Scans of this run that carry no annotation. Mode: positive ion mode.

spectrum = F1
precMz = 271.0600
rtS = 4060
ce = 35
96.9785: 4
119.0500: 8
121.0671: 5
145.1075: 8
153.0505: 74
153.9348: 7
172.9883: 4
197.1237: 7
203.1393: 11
211.1319: 4
214.9900: 8
225.1617: 16
228.1644: 5
229.0629: 27
230.0816: 9
235.2471: 7
240.2863: 6
242.1254: 4
243.1532: 23
249.8062: 5
253.1742: 100
262.1060: 4
//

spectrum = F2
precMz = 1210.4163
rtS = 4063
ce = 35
363.2590: 35
646.4811: 27
745.4636: 34
837.5830: 54
867.9708: 44
885.3925: 15
886.5128: 28
942.5151: 79
995.3295: 58
1028.5874: 83
1029.2046: 24
1033.9584: 35
1047.4551: 71
1048.0579: 26
1107.0641: 37
1144.5667: 37
1166.8263: 22
1174.8223: 80
1182.8326: 37
1191.6305: 47
1192.8445: 100
1193.8905: 37
//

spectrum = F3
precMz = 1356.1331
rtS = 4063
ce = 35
456.3336: 5
570.5378: 6
1154.7905: 10
1183.3091: 6
1184.4485: 4
1186.4600: 5
1192.3901: 10
1198.1281: 100
1218.8636: 12
1231.8010: 35
1247.3430: 71
1248.9496: 6
1269.4608: 4
1288.8894: 4
1297.6678: 4
1300.2834: 5
1303.2168: 4
1304.1072: 13
1318.1687: 5
1325.9900: 6
1332.1948: 10
1337.9788: 15
//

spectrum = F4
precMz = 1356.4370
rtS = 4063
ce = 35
570.6262: 9
1154.8186: 7
1155.5270: 5
1183.3927: 22
1189.7247: 5
1192.5984: 4
1198.3175: 100
1199.1755: 4
1218.8186: 16
1226.2466: 5
1231.9792: 28
1241.7035: 4
1247.5432: 57
1248.4753: 4
1249.3446: 4
1269.5850: 5
1291.3612: 3
1297.3796: 9
1303.6946: 14
1304.4408: 7
1337.7009: 4
1338.6144: 4
//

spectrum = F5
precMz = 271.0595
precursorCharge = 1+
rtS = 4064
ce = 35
118.9753: 9
121.0712: 8
145.0120: 10
153.0320: 85
154.0145: 8
157.1350: 5
187.0493: 5
193.0194: 5
202.1196: 5
203.0683: 15
211.0871: 7
213.1833: 6
214.9450: 6
225.1335: 15
228.1106: 9
229.0538: 37
229.9907: 14
239.9255: 6
243.1583: 11
253.1378: 100
259.1903: 6
271.0633: 71
//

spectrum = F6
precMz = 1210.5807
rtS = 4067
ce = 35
487.4766: 6
794.6636: 10
813.5630: 7
821.6699: 12
824.3076: 18
825.1477: 4
864.9521: 19
884.8922: 18
1015.4740: 22
1047.4816: 37
1077.2844: 19
1097.2423: 13
1123.9341: 16
1127.0464: 52
1155.0917: 34
1156.2100: 26
1167.1450: 8
1182.2506: 31
1188.8727: 18
1191.7422: 72
1192.9382: 19
1193.8929: 100
//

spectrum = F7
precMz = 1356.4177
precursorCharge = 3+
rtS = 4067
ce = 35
570.6145: 8
1183.2173: 11
1189.6979: 5
1192.5476: 6
1198.3217: 100
1219.0099: 10
1231.9443: 23
1247.5061: 62
1269.7067: 6
1303.5878: 9
1304.3679: 11
1404.2228: 21
1460.5601: 18
1534.1364: 9
1554.8423: 6
1572.8954: 6
1591.2582: 10
1648.2858: 24
1788.1101: 5
1796.5911: 61
1797.3358: 86
1847.3835: 14
//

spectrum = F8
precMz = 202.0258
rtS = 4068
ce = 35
118.0957: 3
146.0291: 6
173.9913: 100
//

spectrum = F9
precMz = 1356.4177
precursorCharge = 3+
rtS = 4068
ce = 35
570.4870: 5
1154.9287: 5
1183.3215: 5
1192.7075: 6
1198.4686: 78
1218.6871: 5
1219.4399: 5
1232.3104: 18
1247.5808: 38
1248.4918: 9
1297.3281: 5
1303.9778: 11
1403.8278: 5
1404.4561: 11
1460.5245: 8
1461.1654: 6
1534.0665: 5
1591.3077: 8
1648.3014: 20
1796.5520: 27
1797.3285: 100
1847.4847: 8
//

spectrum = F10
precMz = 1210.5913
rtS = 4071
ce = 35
529.0666: 13
728.5245: 33
812.3271: 29
865.4196: 37
959.5690: 33
994.4908: 31
1007.3632: 36
1037.6162: 44
1040.2883: 51
1045.8634: 71
1047.3230: 21
1079.5734: 8
1096.3140: 12
1131.5051: 17
1137.3816: 100
1139.4064: 31
1162.6617: 24
1164.7090: 19
1174.7742: 37
1175.4666: 75
1192.1165: 27
//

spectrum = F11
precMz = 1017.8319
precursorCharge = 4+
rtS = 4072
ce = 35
765.7715: 50
822.3311: 16
851.0266: 30
878.7852: 100
879.6833: 23
914.2850: 26
957.5189: 21
970.6433: 49
973.4114: 17
983.3292: 14
998.2646: 27
1063.6281: 44
1104.4927: 15
1120.5912: 13
1154.8950: 60
1155.7897: 93
1183.4043: 37
1212.3524: 30
1247.3608: 32
1248.0734: 13
1268.9131: 43
1297.2301: 15
//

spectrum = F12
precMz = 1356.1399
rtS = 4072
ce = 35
553.3428: 4
570.4955: 15
622.1683: 4
1033.7644: 7
1154.9034: 14
1183.3135: 8
1192.2086: 4
1198.1526: 100
1199.0496: 6
1200.2581: 5
1205.7239: 5
1218.9045: 8
1231.9602: 28
1247.3306: 56
1248.0134: 6
1269.4050: 5
1288.8491: 5
1297.1749: 6
1304.0149: 13
1326.2800: 6
1332.8938: 5
1337.9891: 10
//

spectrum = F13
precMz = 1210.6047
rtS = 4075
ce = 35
448.8516: 15
540.7736: 44
599.4272: 13
689.7689: 53
897.3596: 61
992.4275: 25
998.6780: 38
1018.4563: 40
1048.5029: 22
1121.4528: 30
1133.6705: 23
1165.8016: 19
1166.8966: 100
1167.7797: 26
1174.2189: 82
1174.9136: 35
1175.5269: 39
1181.0066: 18
1184.8688: 16
1187.0641: 20
1192.1868: 18
1193.1820: 41
//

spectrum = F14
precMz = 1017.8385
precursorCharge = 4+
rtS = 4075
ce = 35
765.6482: 22
777.9721: 11
815.3605: 9
851.0281: 18
870.5948: 9
878.6610: 27
879.2628: 12
914.1145: 20
914.8918: 9
970.9329: 100
973.3744: 11
999.3905: 17
1000.5906: 13
1063.8657: 75
1120.7388: 17
1154.9307: 17
1155.7151: 62
1183.3467: 31
1219.0919: 11
1247.4302: 25
1268.6915: 18
1269.3596: 13
//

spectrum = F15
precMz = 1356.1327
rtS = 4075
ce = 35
554.9662: 6
570.5197: 10
849.5939: 7
946.5778: 5
1033.7018: 11
1154.6470: 12
1155.2510: 9
1183.3373: 20
1189.8605: 6
1192.3690: 9
1198.0781: 100
1198.7888: 12
1218.8669: 7
1225.5916: 11
1231.8420: 37
1247.3046: 52
1248.0637: 9
1258.1724: 5
1269.6096: 14
1297.2854: 21
1303.8569: 27
1310.1119: 5
//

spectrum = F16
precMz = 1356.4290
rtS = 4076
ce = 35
570.5872: 7
899.5419: 3
1033.6403: 4
1128.8450: 3
1146.4763: 5
1154.9486: 11
1183.4358: 19
1189.7859: 4
1192.4583: 6
1198.2830: 100
1199.0188: 5
1218.9543: 14
1226.2491: 4
1231.9402: 28
1247.4895: 56
1248.5598: 3
1297.4525: 9
1303.2007: 5
1303.9884: 17
1329.6008: 3
1338.3451: 3
1339.0824: 5
//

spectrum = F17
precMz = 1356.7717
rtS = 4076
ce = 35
570.3896: 5
1155.0835: 8
1183.5092: 12
1184.2871: 3
1190.7883: 4
1192.2411: 6
1192.9047: 3
1198.4448: 100
1199.2849: 4
1206.0759: 3
1219.1576: 9
1220.1335: 5
1232.2795: 24
1247.5083: 62
1248.3408: 13
1269.5161: 3
1270.2280: 3
1291.7117: 6
1297.9966: 5
1304.2137: 26
1305.1038: 3
1338.9585: 6
//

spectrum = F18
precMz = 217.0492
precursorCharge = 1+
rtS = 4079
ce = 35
144.9605: 2
161.0847: 8
173.1185: 18
184.9903: 35
189.0731: 24
202.0509: 100
//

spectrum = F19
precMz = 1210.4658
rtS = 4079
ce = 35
378.2064: 38
490.8127: 32
596.2515: 57
600.7936: 50
723.6417: 15
767.8425: 43
826.7505: 31
916.3647: 48
918.7738: 24
921.6979: 45
1045.6450: 62
1094.9343: 25
1124.2550: 51
1125.0562: 14
1139.8988: 14
1165.8262: 100
1166.7194: 81
1174.0243: 75
1191.0310: 17
1192.7122: 35
//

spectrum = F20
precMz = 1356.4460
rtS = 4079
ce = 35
570.4894: 9
968.8273: 3
981.6573: 4
1033.6581: 4
1076.9524: 3
1081.6558: 4
1154.6503: 4
1155.6674: 4
1183.2576: 12
1192.6079: 5
1198.3384: 100
1219.0398: 13
1231.9994: 29
1241.9299: 4
1247.5032: 62
1248.5631: 4
1263.6782: 4
1269.7202: 4
1297.7166: 7
1303.4861: 15
1304.1826: 8
1338.0328: 11
//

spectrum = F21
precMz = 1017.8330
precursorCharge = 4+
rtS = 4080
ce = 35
765.6818: 28
778.1288: 10
851.0514: 23
878.7679: 100
907.5107: 10
914.2076: 13
970.7190: 76
971.4532: 34
996.0262: 9
998.3895: 12
999.6592: 11
1063.5732: 37
1064.1997: 9
1082.6731: 10
1120.0444: 12
1154.7087: 35
1155.7495: 92
1183.3164: 21
1219.3464: 13
1247.2577: 19
1247.8610: 27
1268.8197: 32
//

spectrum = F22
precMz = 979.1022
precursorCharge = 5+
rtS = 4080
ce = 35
634.7015: 33
702.5016: 44
894.8221: 33
946.0165: 40
951.1776: 29
959.3185: 30
960.4482: 67
1110.4343: 32
1116.1680: 43
1121.3513: 79
1156.2834: 49
1157.3193: 34
1189.9723: 56
1191.6086: 51
1192.3470: 50
1319.4694: 37
1320.4017: 100
1321.1541: 85
1393.6625: 67
1394.6549: 49
1486.6184: 73
1487.5558: 39
//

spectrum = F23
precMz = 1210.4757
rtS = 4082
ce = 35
394.4337: 32
605.8828: 19
680.5547: 14
722.3812: 39
947.4742: 31
958.7477: 37
978.7397: 41
992.9299: 37
1008.0967: 39
1046.5952: 14
1116.9583: 31
1121.8569: 12
1166.9513: 49
1191.3223: 46
1192.9622: 100
1193.5925: 48
//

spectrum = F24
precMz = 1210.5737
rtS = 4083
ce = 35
416.4019: 53
545.5582: 48
643.0419: 84
674.2752: 47
687.7028: 77
726.0294: 36
905.9335: 50
914.8362: 25
925.2123: 36
968.6249: 100
973.7548: 66
1079.8666: 39
1174.1881: 80
1191.5037: 86
1193.0464: 96
//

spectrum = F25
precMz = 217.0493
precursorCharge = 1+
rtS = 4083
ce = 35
117.0330: 2
145.0358: 3
161.1008: 6
172.9955: 16
185.0469: 39
189.0932: 22
201.9993: 100
//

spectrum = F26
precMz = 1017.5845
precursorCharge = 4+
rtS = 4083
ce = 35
737.0148: 60
777.9354: 39
855.5660: 36
878.8250: 52
970.8301: 100
980.8220: 39
985.0979: 37
988.1897: 36
997.4132: 34
998.8069: 37
999.5166: 40
1000.4175: 41
1063.4343: 37
1065.3196: 44
1154.8849: 40
1155.7045: 73
1183.2073: 58
1247.1688: 33
1248.0510: 29
1271.5354: 40
1297.2230: 31
1332.7451: 34
//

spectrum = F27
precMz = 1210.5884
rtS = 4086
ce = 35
374.0589: 36
519.5029: 40
528.9026: 44
728.6701: 67
751.4894: 50
763.4928: 32
887.6670: 31
957.7506: 42
1016.5852: 25
1041.8486: 63
1046.6094: 26
1081.4160: 54
1105.9082: 18
1141.6229: 16
1156.2891: 29
1161.5742: 91
1192.6382: 100
1193.2854: 93
//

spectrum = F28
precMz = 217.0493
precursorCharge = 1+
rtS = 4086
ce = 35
117.0391: 3
145.0108: 2
161.0026: 7
173.0816: 18
184.9977: 38
189.1107: 25
202.0245: 100
//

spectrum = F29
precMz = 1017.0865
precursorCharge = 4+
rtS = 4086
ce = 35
762.5209: 42
777.9601: 18
787.0260: 20
815.2103: 18
825.9589: 17
850.9694: 20
878.6018: 77
879.5171: 29
899.2681: 26
970.9186: 75
972.0371: 19
977.9126: 34
981.3270: 17
998.4615: 99
1000.2114: 40
1063.5864: 48
1154.7444: 30
1155.6355: 100
1183.2332: 91
1247.3528: 35
1268.7358: 28
1598.1469: 18
//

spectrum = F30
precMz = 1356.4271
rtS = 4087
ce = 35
474.2703: 2
570.4619: 9
822.0463: 2
1033.4752: 2
1155.1311: 5
1183.4530: 14
1189.8136: 3
1198.3358: 100
1199.1355: 3
1219.0541: 9
1220.3428: 3
1232.0520: 24
1247.2158: 30
1247.8444: 22
1269.4570: 5
1297.3466: 7
1303.0775: 5
1303.9619: 12
1305.7332: 3
1335.7339: 3
1338.1102: 4
1338.8300: 2
//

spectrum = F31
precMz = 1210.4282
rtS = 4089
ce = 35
553.7207: 39
674.4094: 28
725.8293: 26
741.1496: 13
758.4112: 56
769.1319: 19
822.8601: 34
867.7433: 100
899.5808: 35
994.1494: 9
1046.4696: 39
1047.4871: 7
1097.6320: 30
1103.5073: 13
1173.6487: 42
1191.7120: 91
1192.7031: 60
1194.8270: 16
1196.6963: 59
//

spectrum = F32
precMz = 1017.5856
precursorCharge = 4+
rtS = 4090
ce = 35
570.8029: 19
646.5249: 15
765.5224: 25
850.9749: 15
878.5618: 50
914.3101: 14
957.9506: 16
970.7505: 73
981.4536: 20
999.5383: 20
1054.8536: 16
1063.5262: 100
1120.4303: 46
1156.2029: 31
1218.9838: 17
1239.8529: 13
1247.2450: 22
1268.8765: 44
1297.5889: 15
1372.9238: 16
1423.7181: 16
1539.8092: 15
//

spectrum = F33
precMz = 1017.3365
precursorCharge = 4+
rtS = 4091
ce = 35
470.9324: 26
648.3488: 39
822.7286: 29
836.7191: 44
854.5919: 100
855.8619: 35
878.4156: 49
885.5840: 30
902.7761: 27
939.7045: 34
969.6589: 28
980.4044: 52
988.3074: 35
998.2484: 44
999.3787: 88
1000.1451: 82
1155.6339: 37
1188.3538: 58
1241.2810: 43
1248.4929: 28
1261.3268: 34
1280.4912: 66
//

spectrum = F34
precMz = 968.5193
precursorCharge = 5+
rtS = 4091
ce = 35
557.4240: 13
618.5848: 11
646.0604: 13
767.8174: 15
774.9990: 15
809.6448: 12
872.5357: 21
873.3088: 14
938.9961: 15
946.1445: 48
946.8350: 28
949.9680: 12
950.9783: 15
1045.6655: 10
1071.1185: 25
1103.1741: 100
1107.2766: 21
1152.4771: 13
1256.3494: 10
1261.9266: 32
1356.5248: 14
1427.5017: 15
//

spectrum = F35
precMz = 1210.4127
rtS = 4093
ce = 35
361.3566: 28
375.2606: 10
432.8669: 27
433.6668: 18
561.3442: 58
593.6373: 18
621.3148: 12
735.7733: 8
779.7562: 76
794.4268: 17
885.5201: 11
949.6302: 33
1023.3960: 19
1047.7699: 31
1096.4541: 50
1178.4609: 27
1179.9465: 17
1181.9052: 52
1192.5579: 100
//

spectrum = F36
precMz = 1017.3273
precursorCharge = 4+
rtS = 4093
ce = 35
571.5962: 29
769.6093: 29
837.3904: 28
878.5996: 26
893.9750: 24
943.3086: 39
944.1028: 45
959.9500: 65
979.4736: 32
980.8715: 45
989.4365: 42
998.5364: 100
999.6161: 74
1076.7966: 48
1158.9338: 55
1198.6134: 43
1224.6411: 36
1227.7585: 25
1361.5420: 23
1398.4578: 29
1432.5635: 35
1537.3640: 24
//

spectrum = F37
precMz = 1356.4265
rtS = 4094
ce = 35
570.4429: 9
753.4520: 2
1154.7673: 4
1183.3362: 5
1183.9834: 3
1189.9385: 4
1192.4478: 6
1193.0983: 3
1198.2747: 100
1199.3394: 4
1218.7325: 8
1224.5690: 3
1231.9905: 27
1247.5388: 67
1248.8164: 5
1263.9147: 3
1269.8632: 5
1297.5978: 6
1303.6411: 9
1304.5659: 5
1335.7234: 3
1338.2264: 8
//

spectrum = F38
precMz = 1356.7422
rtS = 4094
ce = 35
570.4990: 10
1075.5842: 2
1154.8408: 4
1183.4196: 12
1192.6113: 10
1198.4243: 100
1199.3015: 4
1200.1951: 2
1218.7683: 12
1219.4431: 8
1232.1704: 25
1247.5283: 46
1248.4695: 10
1263.7666: 4
1269.6021: 5
1270.2601: 2
1297.4554: 8
1303.2148: 4
1304.1602: 17
1305.1261: 2
1338.3506: 5
1339.1475: 3
//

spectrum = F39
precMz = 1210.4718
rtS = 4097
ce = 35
450.1511: 14
511.5267: 18
669.8442: 65
742.8320: 13
939.8689: 25
967.7538: 14
1029.5518: 42
1051.5131: 14
1070.5847: 25
1104.8892: 32
1125.2968: 100
1139.4701: 35
1182.7811: 40
1191.5740: 45
1192.7483: 47
//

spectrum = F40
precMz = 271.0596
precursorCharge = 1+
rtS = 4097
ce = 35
118.9293: 9
129.0553: 5
141.1016: 5
145.0238: 9
152.9625: 87
154.0389: 4
163.0771: 5
186.9377: 7
203.0518: 25
211.2139: 12
225.1137: 15
226.0989: 19
227.0195: 5
229.1078: 31
230.0807: 14
235.2001: 8
241.0961: 4
243.1348: 46
252.2660: 5
253.1519: 100
254.2039: 6
256.1808: 29
//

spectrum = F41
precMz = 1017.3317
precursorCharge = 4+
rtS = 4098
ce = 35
648.4314: 28
786.6198: 26
804.5458: 27
893.6080: 38
905.0798: 63
917.6880: 30
963.9557: 46
970.2163: 29
971.0361: 46
971.7241: 39
984.2156: 65
990.2017: 48
997.2952: 39
999.0803: 100
1000.7922: 92
1001.4773: 50
1063.9117: 77
1155.8666: 32
1178.3464: 27
1191.9543: 34
1268.8441: 48
1280.8047: 40
//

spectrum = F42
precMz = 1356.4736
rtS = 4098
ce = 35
474.1418: 3
570.5560: 8
1155.5237: 6
1183.2416: 8
1183.9645: 6
1189.8342: 3
1192.5845: 9
1197.6982: 3
1198.4062: 100
1219.0576: 16
1232.0687: 43
1242.6526: 4
1247.5293: 68
1263.9448: 5
1269.6455: 6
1297.5883: 5
1303.5811: 18
1304.3960: 5
1305.0739: 3
1332.0157: 4
1338.0200: 5
1338.8872: 4
//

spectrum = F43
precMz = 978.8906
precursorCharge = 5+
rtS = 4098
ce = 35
634.4393: 43
702.9460: 68
885.9547: 41
895.2958: 36
960.4929: 34
1059.5704: 41
1110.3390: 35
1116.9330: 73
1120.9426: 33
1121.6848: 33
1156.0554: 41
1156.7910: 96
1189.8755: 37
1191.5717: 63
1192.5223: 54
1195.3550: 34
1320.2469: 67
1320.9755: 100
1393.7927: 43
1394.5336: 41
1486.6871: 70
1487.5592: 79
//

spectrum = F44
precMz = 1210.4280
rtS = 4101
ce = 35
606.1559: 15
664.1829: 33
756.5001: 46
809.8838: 38
825.7120: 34
895.6141: 18
900.5974: 17
921.2434: 16
930.6467: 32
947.4653: 63
1037.5508: 100
1047.8486: 12
1063.7998: 30
1074.8091: 20
1116.7683: 56
1137.7897: 19
1147.4606: 21
1165.5165: 10
1174.9353: 14
1191.6619: 64
1192.6672: 92
1193.7599: 26
//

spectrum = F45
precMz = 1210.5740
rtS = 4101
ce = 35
517.4477: 32
523.8297: 23
570.4482: 13
655.4894: 100
868.1428: 14
878.6758: 25
883.2020: 28
923.6110: 22
958.5649: 71
1061.7803: 20
1070.9585: 30
1071.7679: 59
1106.0532: 14
1113.0806: 25
1165.8099: 87
1166.6680: 24
1175.5129: 64
1181.9423: 36
1188.2297: 98
1192.1471: 52
1192.8224: 66
1196.8411: 15
//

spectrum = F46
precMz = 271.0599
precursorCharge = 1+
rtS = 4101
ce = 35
95.0377: 6
119.0893: 15
145.0978: 8
152.9886: 97
153.8978: 6
155.1453: 5
185.1605: 5
187.0856: 6
189.1793: 7
193.1681: 9
197.0048: 8
203.1047: 14
211.0898: 7
225.0379: 7
226.0709: 19
227.2337: 6
229.1245: 31
230.0686: 15
234.9622: 7
243.2300: 29
253.2178: 100
256.1675: 34
//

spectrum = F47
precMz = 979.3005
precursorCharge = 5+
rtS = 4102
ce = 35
634.4560: 28
702.8713: 30
753.2358: 35
873.0881: 26
894.5580: 36
940.7956: 36
946.1679: 55
1117.1294: 27
1121.3180: 38
1182.0720: 26
1189.5415: 24
1190.8486: 25
1191.7778: 44
1192.6045: 23
1219.2617: 21
1311.9062: 38
1320.4808: 100
1321.4061: 21
1393.9589: 52
1486.8922: 35
1487.5277: 29
1488.3236: 21
//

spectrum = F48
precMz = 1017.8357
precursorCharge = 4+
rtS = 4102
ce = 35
765.6343: 51
777.9872: 24
837.6982: 21
850.9648: 28
870.8446: 25
878.6112: 92
879.6416: 20
914.1521: 46
970.7273: 49
971.4233: 27
998.3479: 18
999.3954: 32
1063.9866: 35
1120.3938: 41
1154.8003: 46
1155.8213: 100
1183.1899: 20
1183.9401: 38
1192.4354: 18
1219.1121: 17
1247.3965: 65
1269.1836: 45
//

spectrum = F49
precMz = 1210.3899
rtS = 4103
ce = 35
555.4498: 24
742.5378: 29
769.3580: 23
914.5503: 36
932.7029: 13
975.9677: 45
979.4374: 13
1020.0663: 16
1103.2754: 21
1165.9009: 100
1192.7301: 47
1193.9421: 25
//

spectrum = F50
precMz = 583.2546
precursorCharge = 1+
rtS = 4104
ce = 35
209.1387: 3
237.1897: 2
253.2209: 2
269.1569: 6
297.1562: 100
299.1928: 11
510.3266: 3
523.4193: 2
539.3702: 4
564.7337: 3
565.3881: 18
566.4142: 3
//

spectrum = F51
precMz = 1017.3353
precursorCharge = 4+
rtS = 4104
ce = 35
765.4260: 60
806.2738: 26
815.7635: 27
851.0817: 39
878.5333: 74
879.3591: 87
909.8682: 33
914.8024: 26
970.8540: 100
988.6405: 30
998.5201: 30
1000.3870: 29
1063.8317: 63
1120.1644: 38
1120.7704: 34
1154.7048: 88
1155.5667: 63
1156.3276: 59
1183.3585: 54
1247.3625: 64
1260.1761: 26
1268.9796: 64
//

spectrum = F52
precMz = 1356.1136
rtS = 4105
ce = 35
456.3704: 6
570.5260: 7
612.4333: 7
999.6952: 7
1033.5798: 8
1112.1820: 7
1183.2285: 25
1186.2756: 14
1189.7019: 9
1192.6021: 7
1198.1158: 100
1199.1251: 9
1218.9189: 16
1219.5859: 12
1231.7429: 31
1232.3451: 9
1247.2183: 63
1263.5396: 6
1269.5105: 11
1300.7496: 10
1304.0389: 26
1337.8705: 18
//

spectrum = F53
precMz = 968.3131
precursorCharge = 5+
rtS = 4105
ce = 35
410.3380: 6
860.7660: 5
873.0670: 15
894.6760: 8
910.0168: 13
917.6758: 10
939.6335: 5
946.5661: 51
955.1021: 5
1045.3118: 15
1054.5209: 11
1055.6047: 5
1066.4357: 8
1074.0018: 9
1103.2883: 100
1107.6589: 24
1212.7153: 10
1255.7246: 11
1256.3481: 12
1261.7007: 10
1263.9153: 5
1865.3802: 5
//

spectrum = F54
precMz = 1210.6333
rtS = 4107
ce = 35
447.0573: 15
612.5707: 15
739.7560: 29
785.7421: 19
947.7731: 22
994.5310: 50
1035.8983: 17
1036.7490: 28
1047.9958: 12
1048.7100: 15
1103.6781: 100
1107.9167: 14
1114.2922: 32
1122.5210: 30
1138.9152: 28
1155.6971: 35
1165.7151: 27
1166.8091: 16
1170.3820: 11
1177.8582: 28
1191.8521: 43
1192.7256: 13
//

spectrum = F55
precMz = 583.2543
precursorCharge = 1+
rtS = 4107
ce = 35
209.1574: 3
237.1504: 3
253.1482: 2
269.1221: 6
297.1446: 100
299.2454: 11
539.4442: 5
565.3561: 20
566.3729: 4
//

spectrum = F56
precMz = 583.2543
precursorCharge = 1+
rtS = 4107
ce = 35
209.1682: 3
269.2037: 6
297.1886: 100
298.2160: 18
299.2150: 11
510.3340: 2
539.4877: 4
565.4011: 17
566.3801: 9
//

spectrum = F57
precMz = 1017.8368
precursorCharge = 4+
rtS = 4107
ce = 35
765.6373: 35
777.9290: 18
821.9985: 17
878.7974: 72
879.4811: 19
914.4573: 28
970.7686: 65
971.6876: 19
990.2463: 16
999.3558: 33
1063.6615: 71
1064.4381: 26
1120.2452: 27
1155.1226: 22
1155.9590: 100
1183.3000: 51
1184.1289: 17
1212.4794: 17
1247.2272: 30
1247.8640: 27
1268.7117: 25
1269.3246: 17
//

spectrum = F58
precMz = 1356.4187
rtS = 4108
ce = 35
570.5103: 10
1183.7460: 16
1192.4775: 19
1198.2410: 100
1199.8125: 7
1218.9760: 11
1226.3875: 7
1231.6781: 13
1232.3145: 20
1241.7979: 4
1247.4463: 89
1248.6190: 5
1263.6584: 6
1269.5868: 11
1297.4187: 4
1303.1210: 4
1303.7842: 8
1304.3990: 8
1310.6331: 4
1313.9543: 4
1332.5101: 6
1338.0381: 11
//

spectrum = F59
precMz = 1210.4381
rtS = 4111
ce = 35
511.4478: 14
546.2502: 14
598.1901: 14
613.0813: 13
894.4728: 88
913.8573: 12
939.3442: 88
948.4905: 26
957.6731: 28
1062.8541: 16
1112.2203: 18
1166.6588: 8
1174.9069: 19
1179.8971: 25
1182.4971: 100
1191.7477: 58
1192.8521: 20
//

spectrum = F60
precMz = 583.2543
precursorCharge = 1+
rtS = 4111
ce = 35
209.0760: 3
269.1717: 5
297.1617: 100
299.2145: 9
510.3621: 2
538.4749: 2
539.3950: 4
555.3878: 2
565.3463: 18
566.3204: 5
//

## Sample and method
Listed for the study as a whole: Petroselinum crispum, blank sample
Acquired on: LTQ-FT (Thermo Fisher Scientific)
Run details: tissue: shoot; cultivar: Paramount; treatment: cultivation shelf grown, 34S labeled
Dataset: LC-MS analysis of parsley
